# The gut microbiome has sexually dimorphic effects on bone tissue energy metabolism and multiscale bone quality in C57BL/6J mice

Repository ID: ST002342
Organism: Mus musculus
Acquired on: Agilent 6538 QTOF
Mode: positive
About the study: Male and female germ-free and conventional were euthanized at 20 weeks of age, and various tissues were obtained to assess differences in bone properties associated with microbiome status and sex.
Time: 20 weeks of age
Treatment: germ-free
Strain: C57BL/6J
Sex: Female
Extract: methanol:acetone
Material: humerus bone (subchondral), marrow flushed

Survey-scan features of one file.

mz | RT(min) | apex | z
348.176 | 4.29 | 8.3e4 | 1
310.218 | 4.29 | 7.5e4 | 1
392.199 | 4.29 | 5.5e4 | -
304.147 | 4.29 | 4.6e4 | -
670.356 | 4.29 | 1.0e4 | -
176.159 | 4.29 | 8.8e3 | -
408.193 | 4.29 | 8.0e3 | -
364.170 | 4.29 | 7.3e3 | -
354.244 | 4.32 | 2.5e4 | 1
436.224 | 4.32 | 1.8e4 | 1
242.012 | 4.32 | 7.3e3 | -
226.022 | 4.32 | 7.0e3 | -
205.153 | 4.34 | 1.2e4 | -
717.353 | 4.36 | 6.3e4 | 1
362.189 | 4.36 | 2.0e4 | -
724.459 | 4.36 | 7.4e3 | -
226.037 | 4.36 | 7.3e3 | -
210.043 | 4.36 | 6.7e3 | -
370.175 | 4.36 | 6.7e3 | -
701.385 | 4.38 | 3.4e4 | 1
103.053 | 4.38 | 1.4e4 | -
662.366 | 4.38 | 1.1e4 | 2
362.685 | 4.38 | 7.1e3 | -
696.429 | 4.38 | 6.8e3 | -
210.048 | 4.38 | 6.7e3 | -
120.078 | 4.41 | 7.1e4 | -
376.228 | 4.43 | 5.2e4 | 1
128.140 | 4.43 | 7.1e3 | -
169.983 | 4.45 | 5.6e4 | -
453.164 | 4.45 | 5.5e4 | 1
185.958 | 4.45 | 3.1e4 | -
420.247 | 4.47 | 2.0e4 | 1
126.019 | 4.50 | 1.0e4 | -
464.278 | 4.50 | 7.8e3 | -
176.039 | 4.52 | 7.7e3 | -
455.166 | 4.52 | 6.4e3 | -
170.028 | 4.54 | 1.8e4 | -
136.045 | 4.54 | 1.5e4 | -
154.056 | 4.54 | 1.3e4 | -
387.277 | 4.54 | 1.1e4 | -
684.376 | 4.57 | 7.0e3 | 2
676.393 | 4.57 | 6.9e3 | -
136.074 | 4.59 | 1.9e4 | -
761.388 | 4.59 | 1.7e4 | 1
392.186 | 4.59 | 1.3e4 | 2
310.218 | 4.59 | 1.3e4 | -
384.196 | 4.61 | 4.4e4 | 2
745.408 | 4.61 | 3.3e4 | 1
123.042 | 4.61 | 9.4e3 | -
165.050 | 4.61 | 8.5e3 | -
354.244 | 4.63 | 1.4e4 | -
137.106 | 4.63 | 1.3e4 | -
129.098 | 4.63 | 1.0e4 | -
585.369 | 4.63 | 7.6e3 | -
261.128 | 4.63 | 6.5e3 | -
365.293 | 4.68 | 5.9e4 | 1
398.270 | 4.68 | 1.5e4 | -
174.143 | 4.68 | 9.6e3 | -
192.155 | 4.68 | 7.1e3 | -
485.351 | 4.70 | 1.3e4 | 1
139.100 | 4.70 | 1.2e4 | -
152.115 | 4.72 | 1.7e4 | -
442.295 | 4.72 | 1.2e4 | -
139.117 | 4.72 | 7.4e3 | -
776.548 | 4.75 | 4.0e4 | 1
774.534 | 4.75 | 3.3e4 | 1
798.527 | 4.75 | 1.4e4 | -
796.513 | 4.75 | 9.6e3 | 1
752.547 | 4.77 | 7.3e4 | 1
748.516 | 4.77 | 6.3e4 | 1
750.535 | 4.77 | 3.8e4 | -
770.503 | 4.77 | 1.8e4 | -
778.565 | 4.77 | 1.6e4 | 1
772.512 | 4.77 | 1.1e4 | 1
698.404 | 4.77 | 6.6e3 | 2
124.086 | 4.79 | 1.8e6 | 1
792.543 | 4.79 | 1.3e5 | 1
724.516 | 4.79 | 9.4e4 | 1
460.262 | 4.79 | 5.0e4 | 1
814.527 | 4.79 | 3.7e4 | 1
746.501 | 4.79 | 2.4e4 | -
836.509 | 4.79 | 1.5e4 | 1
488.298 | 4.79 | 1.1e4 | -
768.487 | 4.79 | 1.1e4 | -
502.284 | 4.79 | 6.5e3 | -
138.101 | 4.82 | 1.4e5 | 1
790.527 | 4.82 | 4.4e4 | 1
786.494 | 4.82 | 1.4e4 | 1
767.532 | 4.82 | 1.2e4 | -
813.515 | 4.82 | 9.8e3 | -
780.575 | 4.82 | 9.3e3 | 1
830.495 | 4.82 | 7.2e3 | -
768.544 | 4.84 | 1.2e5 | 1
764.510 | 4.84 | 4.1e4 | 1
796.572 | 4.84 | 1.8e4 | -
751.536 | 4.84 | 1.7e4 | -
415.208 | 4.84 | 1.2e4 | 1
762.492 | 4.84 | 9.6e3 | -
784.476 | 4.84 | 9.1e3 | -
124.202 | 4.84 | 8.8e3 | -
406.214 | 4.86 | 3.9e4 | 2
726.530 | 4.86 | 2.8e4 | 1
740.517 | 4.86 | 2.5e4 | 1
754.561 | 4.86 | 2.5e4 | -
789.433 | 4.86 | 2.4e4 | 1
728.547 | 4.86 | 2.2e4 | 1
700.519 | 4.86 | 1.8e4 | 1
788.505 | 4.86 | 1.1e4 | 1
805.411 | 4.86 | 9.7e3 | -
702.536 | 4.88 | 3.1e4 | 1
766.531 | 4.88 | 2.7e4 | -
166.133 | 4.88 | 1.0e4 | -
744.545 | 4.91 | 5.2e4 | 1
746.558 | 4.91 | 3.2e4 | 1
164.028 | 4.91 | 7.9e3 | -
718.528 | 4.93 | 2.4e4 | 1
716.515 | 4.93 | 1.5e4 | -
730.566 | 4.93 | 1.4e4 | 1
732.579 | 4.93 | 7.3e3 | -
704.547 | 4.95 | 1.6e4 | -
833.464 | 5.09 | 1.6e4 | 1
428.227 | 5.11 | 3.2e4 | 2
436.209 | 5.11 | 7.9e3 | -
116.069 | 5.18 | 1.5e4 | -
160.031 | 5.18 | 1.1e4 | -
166.133 | 5.27 | 7.3e3 | -
812.533 | 5.29 | 6.6e3 | 1
836.531 | 5.29 | 6.5e3 | -
461.270 | 5.31 | 9.3e3 | -
450.237 | 5.34 | 3.3e4 | 2
877.485 | 5.34 | 1.1e4 | 1
458.228 | 5.36 | 8.4e3 | 2
158.114 | 5.38 | 1.5e4 | -
191.038 | 5.38 | 9.0e3 | -
144.099 | 5.41 | 2.6e4 | -
164.925 | 5.41 | 1.2e4 | -
118.082 | 5.54 | 2.6e5 | 1
140.066 | 5.54 | 2.5e4 | -
156.039 | 5.54 | 1.2e4 | -
472.255 | 5.56 | 2.9e4 | 2
466.326 | 5.59 | 1.8e4 | 1
461.263 | 5.59 | 8.6e3 | -
921.514 | 5.59 | 7.3e3 | 1
480.239 | 5.59 | 6.9e3 | -
438.289 | 5.61 | 2.7e4 | 1
464.308 | 5.61 | 7.4e3 | -
548.272 | 5.61 | 7.3e3 | -
256.818 | 5.61 | 6.7e3 | -
502.284 | 5.63 | 2.9e4 | 1
526.282 | 5.63 | 2.5e4 | 1
524.265 | 5.63 | 8.5e3 | -
480.300 | 5.68 | 1.1e4 | 1
478.290 | 5.70 | 6.9e3 | -
504.297 | 5.72 | 1.6e4 | 1
482.314 | 5.75 | 6.1e4 | 1
909.534 | 5.77 | 1.4e4 | 1
627.526 | 5.77 | 1.2e4 | 1
454.290 | 5.79 | 1.5e4 | 1
494.264 | 5.81 | 3.1e4 | 2
491.786 | 5.81 | 6.8e3 | 2
471.122 | 5.86 | 1.1e4 | 1
449.146 | 5.86 | 1.0e4 | 1
166.128 | 5.86 | 7.9e3 | -
139.104 | 5.88 | 8.7e3 | -
135.923 | 5.93 | 8.0e3 | -
834.589 | 6.00 | 3.1e5 | 1
856.574 | 6.00 | 6.0e4 | 1
100.953 | 6.00 | 2.6e4 | -
766.569 | 6.00 | 1.6e4 | -
914.529 | 6.00 | 8.8e3 | 1
806.556 | 6.02 | 3.5e5 | 1
810.591 | 6.02 | 3.0e5 | 1
832.571 | 6.02 | 7.0e4 | 1
828.542 | 6.02 | 6.9e4 | 1
830.555 | 6.02 | 3.3e4 | 1
838.623 | 6.02 | 2.0e4 | 1
818.591 | 6.02 | 1.8e4 | 1
506.353 | 6.02 | 1.6e4 | -
820.612 | 6.02 | 1.6e4 | -
890.531 | 6.02 | 8.9e3 | -
816.573 | 6.02 | 8.5e3 | -
886.502 | 6.02 | 8.2e3 | -
822.626 | 6.02 | 8.0e3 | -
804.542 | 6.04 | 5.8e4 | 1
796.611 | 6.04 | 4.7e4 | 1
794.600 | 6.04 | 4.5e4 | 1
516.277 | 6.04 | 4.3e4 | 2
792.582 | 6.04 | 4.1e4 | 1
782.559 | 6.06 | 3.1e5 | 1
768.583 | 6.06 | 1.2e5 | 1
790.566 | 6.06 | 2.2e4 | 1
862.498 | 6.06 | 7.4e3 | -
784.574 | 6.09 | 1.1e5 | 1
814.616 | 6.09 | 1.8e4 | -
786.592 | 6.11 | 3.4e5 | 1
788.602 | 6.11 | 1.8e5 | 1
867.532 | 6.11 | 9.4e3 | -
760.572 | 6.13 | 8.6e5 | 1
758.560 | 6.13 | 4.5e5 | 1
780.546 | 6.13 | 8.1e4 | 1
772.609 | 6.13 | 4.8e4 | 1
770.590 | 6.13 | 3.5e4 | 1
774.621 | 6.13 | 2.3e4 | -
840.517 | 6.13 | 1.6e4 | 1
504.336 | 6.13 | 8.9e3 | -
746.596 | 6.15 | 2.7e5 | 1
744.582 | 6.15 | 1.1e5 | 1
732.542 | 6.15 | 9.5e4 | 1
766.560 | 6.15 | 2.0e4 | -
754.523 | 6.15 | 1.9e4 | 1
734.557 | 6.18 | 1.2e6 | 1
756.540 | 6.18 | 2.3e5 | 1
478.320 | 6.18 | 5.4e4 | 1
718.565 | 6.18 | 3.1e4 | 1
812.543 | 6.18 | 1.3e4 | -
395.215 | 6.18 | 1.2e4 | -
824.532 | 6.18 | 8.9e3 | -
720.580 | 6.20 | 4.0e5 | 1
742.562 | 6.20 | 6.6e4 | 1
816.503 | 6.20 | 8.2e3 | -
395.741 | 6.20 | 7.7e3 | -
706.534 | 6.22 | 8.4e4 | 1
728.509 | 6.22 | 1.7e4 | 1
692.552 | 6.25 | 2.2e4 | -
538.293 | 6.29 | 3.6e4 | 2
853.574 | 6.34 | 1.5e4 | 1
427.292 | 6.34 | 1.5e4 | 1
120.907 | 6.34 | 7.1e3 | -
427.788 | 6.34 | 6.7e3 | 2
100.956 | 6.36 | 4.3e4 | -
126.961 | 6.36 | 1.3e4 | -
164.925 | 6.38 | 8.8e3 | -
124.963 | 6.40 | 2.7e4 | -
453.164 | 6.43 | 1.1e4 | 1
107.965 | 6.43 | 1.0e4 | -
137.962 | 6.43 | 7.0e3 | -
135.923 | 6.45 | 9.5e3 | -
560.300 | 6.47 | 2.8e4 | 2
133.928 | 6.50 | 1.5e4 | -
111.943 | 6.50 | 8.9e3 | -
435.302 | 6.56 | 3.7e4 | 2
837.666 | 6.56 | 3.2e4 | 1
436.304 | 6.56 | 1.8e4 | 2
813.673 | 6.59 | 2.8e5 | 1
811.661 | 6.59 | 1.6e5 | 1
835.654 | 6.59 | 7.2e4 | 1
833.645 | 6.59 | 3.9e4 | 1
398.332 | 6.59 | 2.8e4 | -
801.674 | 6.59 | 1.3e4 | 1
398.839 | 6.59 | 1.2e4 | -
433.294 | 6.59 | 9.2e3 | -
418.324 | 6.59 | 7.1e3 | -
787.655 | 6.61 | 1.2e5 | 1
809.641 | 6.61 | 3.6e4 | 1
434.301 | 6.61 | 2.6e4 | 2
385.328 | 6.61 | 2.0e4 | 2
785.646 | 6.61 | 1.4e4 | -
147.087 | 6.61 | 6.8e3 | -
727.561 | 6.63 | 2.2e4 | 1
371.313 | 6.63 | 1.1e4 | -
150.123 | 6.63 | 7.1e3 | -
705.582 | 6.65 | 7.4e4 | -
759.633 | 6.65 | 6.1e4 | 1
781.606 | 6.65 | 1.9e4 | -
731.601 | 6.68 | 1.4e5 | 1
753.577 | 6.68 | 4.0e4 | 1
357.294 | 6.68 | 1.6e4 | -
394.261 | 6.68 | 1.0e4 | -
184.070 | 6.70 | 6.2e4 | -
582.814 | 6.70 | 1.3e4 | -
265.269 | 6.70 | 8.4e3 | -
383.780 | 6.70 | 7.0e3 | -
703.569 | 6.72 | 7.7e5 | 1
725.546 | 6.72 | 2.1e5 | 1
343.281 | 6.72 | 7.5e4 | 2
380.246 | 6.72 | 4.1e4 | 2
264.262 | 6.72 | 2.9e4 | -
370.241 | 6.72 | 2.6e4 | 2
379.243 | 6.72 | 2.6e4 | 2
400.758 | 6.72 | 1.6e4 | 2
371.239 | 6.72 | 1.6e4 | 2
363.268 | 6.72 | 1.2e4 | 2
502.494 | 6.72 | 1.1e4 | -
399.756 | 6.72 | 1.1e4 | -
701.551 | 6.72 | 1.1e4 | -
793.532 | 6.72 | 9.7e3 | -
810.522 | 6.72 | 9.1e3 | 1
372.238 | 6.72 | 8.4e3 | -
719.563 | 6.77 | 2.6e4 | -
111.943 | 6.77 | 9.7e3 | -
100.953 | 6.81 | 4.6e4 | -
590.319 | 6.84 | 1.2e4 | -
453.164 | 6.86 | 1.0e4 | 1
480.338 | 6.88 | 6.8e3 | -
604.326 | 6.90 | 1.6e4 | 2
568.330 | 6.93 | 3.6e4 | 1
524.361 | 6.95 | 1.8e5 | 1
546.344 | 6.95 | 6.4e4 | 1
544.330 | 6.95 | 1.5e4 | 1
111.940 | 6.95 | 9.4e3 | -
562.318 | 6.95 | 6.5e3 | -
522.348 | 6.97 | 3.1e4 | 1
314.027 | 6.99 | 6.7e3 | -
518.318 | 7.02 | 8.0e4 | 1
104.104 | 7.02 | 6.5e4 | 1
312.027 | 7.02 | 1.3e4 | -
496.331 | 7.04 | 2.6e5 | 1
267.642 | 7.04 | 1.4e4 | -
534.291 | 7.04 | 6.8e3 | -
510.383 | 7.09 | 2.3e4 | 1
508.366 | 7.11 | 3.7e4 | -
626.342 | 7.11 | 1.1e4 | -
530.351 | 7.11 | 1.0e4 | 1
111.943 | 7.11 | 9.6e3 | -
118.907 | 7.11 | 7.5e3 | -
131.927 | 7.13 | 2.0e4 | -
482.353 | 7.18 | 9.0e4 | 1
504.336 | 7.18 | 2.2e4 | -
260.656 | 7.18 | 1.6e4 | -
102.951 | 7.20 | 8.9e3 | -
114.955 | 7.27 | 8.6e3 | -
115.960 | 7.34 | 6.6e3 | -
188.914 | 7.58 | 2.0e4 | -
453.157 | 7.58 | 7.7e3 | -
214.915 | 7.61 | 1.6e4 | -
114.914 | 7.63 | 7.2e3 | -
133.928 | 7.68 | 8.8e3 | -
143.995 | 7.70 | 6.6e3 | -
230.884 | 7.72 | 1.1e4 | -
101.948 | 7.77 | 7.2e4 | -
115.975 | 7.79 | 6.9e3 | -
138.101 | 7.90 | 2.9e4 | -
162.916 | 7.93 | 6.4e3 | -
109.940 | 8.11 | 8.0e4 | -
122.961 | 8.13 | 8.5e4 | -
437.190 | 8.27 | 6.9e3 | -
113.961 | 8.65 | 1.3e4 | -
112.954 | 8.83 | 9.3e3 | -
100.956 | 9.54 | 1.8e4 | -
100.953 | 9.86 | 1.5e4 | -
138.101 | 10.90 | 1.6e4 | -
100.953 | 10.90 | 1.0e4 | -
156.887 | 11.60 | 8.4e3 | -
100.956 | 12.69 | 6.6e3 | -
138.097 | 14.03 | 7.6e3 | -
113.006 | 17.80 | 1.1e4 | -
194.932 | 18.05 | 1.2e4 | -
140.956 | 18.30 | 9.2e3 | -
106.001 | 18.37 | 6.8e4 | -
120.968 | 18.69 | 1.0e4 | -
120.964 | 18.71 | 6.6e3 | -
131.999 | 18.73 | 2.2e4 | -
141.953 | 18.73 | 9.2e3 | -
115.956 | 18.73 | 8.5e3 | -
112.954 | 18.94 | 1.1e4 | -
109.940 | 18.98 | 9.6e4 | -
131.927 | 18.98 | 8.8e3 | -
122.961 | 19.03 | 1.0e5 | 1
104.005 | 19.03 | 3.3e4 | 1
100.953 | 19.03 | 8.2e3 | -
107.947 | 19.03 | 7.7e3 | -
113.961 | 19.10 | 1.5e4 | -
134.891 | 19.16 | 7.2e3 | -
141.953 | 19.25 | 9.9e3 | -
136.927 | 19.32 | 2.8e4 | -
118.919 | 19.48 | 2.7e4 | -
134.891 | 19.71 | 7.1e3 | -
100.928 | 20.14 | 8.0e3 | -
141.953 | 20.50 | 7.6e3 | -
141.957 | 20.53 | 7.5e3 | -
164.925 | 21.96 | 1.7e4 | -
107.965 | 22.14 | 4.1e4 | -
139.104 | 22.18 | 1.8e4 | -
147.087 | 22.18 | 1.3e4 | 1
124.082 | 22.21 | 1.6e6 | 1
166.128 | 22.23 | 1.8e4 | 1
138.150 | 22.23 | 6.8e3 | -
152.115 | 22.25 | 2.6e4 | 1
138.101 | 22.27 | 2.0e5 | -
305.154 | 22.27 | 6.4e3 | -
217.103 | 22.30 | 1.2e4 | -
184.883 | 22.34 | 9.7e3 | -
437.190 | 22.36 | 1.1e4 | -
184.887 | 22.43 | 8.8e3 | -
243.936 | 22.48 | 1.2e4 | -
217.097 | 22.52 | 1.2e4 | -
200.945 | 22.55 | 1.2e4 | -
284.326 | 22.59 | 1.8e4 | 1
216.918 | 22.66 | 3.0e4 | -
218.915 | 22.66 | 1.0e4 | -
166.133 | 22.73 | 8.1e3 | -
404.905 | 22.82 | 6.5e3 | -
556.856 | 22.86 | 6.8e3 | -
200.950 | 22.91 | 1.4e4 | -
420.882 | 23.02 | 1.1e4 | -
404.912 | 23.02 | 7.4e3 | -
138.101 | 23.05 | 6.7e4 | -
336.925 | 23.07 | 8.2e3 | -
556.856 | 23.14 | 8.2e3 | -
166.128 | 23.20 | 6.8e3 | -
